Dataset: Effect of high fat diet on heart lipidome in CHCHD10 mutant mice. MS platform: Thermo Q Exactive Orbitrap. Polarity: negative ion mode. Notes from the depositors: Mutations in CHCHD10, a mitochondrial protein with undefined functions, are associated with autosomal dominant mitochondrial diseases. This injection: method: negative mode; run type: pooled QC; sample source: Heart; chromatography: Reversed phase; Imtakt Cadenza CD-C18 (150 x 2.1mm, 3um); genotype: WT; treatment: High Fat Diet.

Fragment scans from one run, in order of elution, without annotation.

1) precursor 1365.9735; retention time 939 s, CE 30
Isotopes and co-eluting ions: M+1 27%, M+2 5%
1100.7587:100 1111.5277:88 270.3098:73 164.1043:66 198.9217:65 244.7689:61 71.9274:57

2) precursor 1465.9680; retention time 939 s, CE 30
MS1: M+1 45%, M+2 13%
1227.3427:100 756.0735:95 72.9386:95 658.1168:92 461.3929:89 124.8546:86 208.8906:82 83.8750:75 78.1053:74 94.9717:73

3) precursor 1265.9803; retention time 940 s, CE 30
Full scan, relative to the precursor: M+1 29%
403.2227:100 409.2358:98 466.7387:97 764.6467:93 1042.0895:89 82.0269:82 232.7354:79 134.9811:75

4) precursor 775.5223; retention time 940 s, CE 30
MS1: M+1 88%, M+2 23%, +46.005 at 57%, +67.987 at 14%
241.2175:100 775.5266:87 152.9960:74 281.2485:51 282.2523:49 288.2932:20 727.3952:15 78.9590:14 541.7402:13 157.9911:13 248.9181:13 324.2625:13 61.0882:9

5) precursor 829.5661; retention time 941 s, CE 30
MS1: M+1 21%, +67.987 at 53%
279.2328:100 829.5635:54 241.2178:52 288.2931:48 241.0118:38 303.2329:31 289.2947:30 242.2206:20 280.2376:19 78.9590:15 152.9958:14 333.6597:13 255.2340:13 281.2448:10 388.9439:10 300.8028:9 426.1349:9 81.9303:9

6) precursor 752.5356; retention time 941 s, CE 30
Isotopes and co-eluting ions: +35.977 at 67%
241.2171:100 152.9957:46 78.9590:19 288.2932:19 377.2111:18 287.2877:16 666.5128:16 665.4995:12 395.2182:4 96.9695:3 423.2814:3 424.2873:2 362.1433:2 445.3745:2 131.9028:2 58.0805:1

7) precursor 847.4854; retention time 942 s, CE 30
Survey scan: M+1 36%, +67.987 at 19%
303.2321:100 279.2329:70 61.9879:59 281.2482:17 203.8263:13 232.1220:13

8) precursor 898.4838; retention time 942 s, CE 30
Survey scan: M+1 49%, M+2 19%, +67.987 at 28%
303.2341:100 279.2328:70 762.5045:26 78.9586:25 241.0111:18 417.1270:16 275.7747:16 595.5192:15 269.2502:15 516.0903:15 148.0518:14 52.9434:13 54.8919:12

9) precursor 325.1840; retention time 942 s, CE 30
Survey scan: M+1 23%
325.1843:100 183.0105:4 226.9400:2 110.5457:2 60.3305:2 261.6919:1 52.5125:1 63.8623:1

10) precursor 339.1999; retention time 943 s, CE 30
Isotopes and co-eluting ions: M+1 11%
339.2001:100 183.0123:5 135.9728:2 262.8358:2 151.8546:2 118.8541:2

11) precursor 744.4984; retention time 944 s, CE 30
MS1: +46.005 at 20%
279.2323:100 327.2324:59 255.2330:49 283.2428:15 152.9954:13 563.9110:12 214.1549:11 716.5268:10 434.2674:10 59.0133:9

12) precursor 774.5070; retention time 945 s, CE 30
281.2486:100 282.2520:55 267.2339:13 327.2335:7 152.9957:4 283.2440:2 78.9590:2 281.2806:2 756.3387:2 241.2175:1 280.2355:1 451.0213:1 135.0013:1 140.0117:1 414.7404:1 650.8464:1 141.8580:1
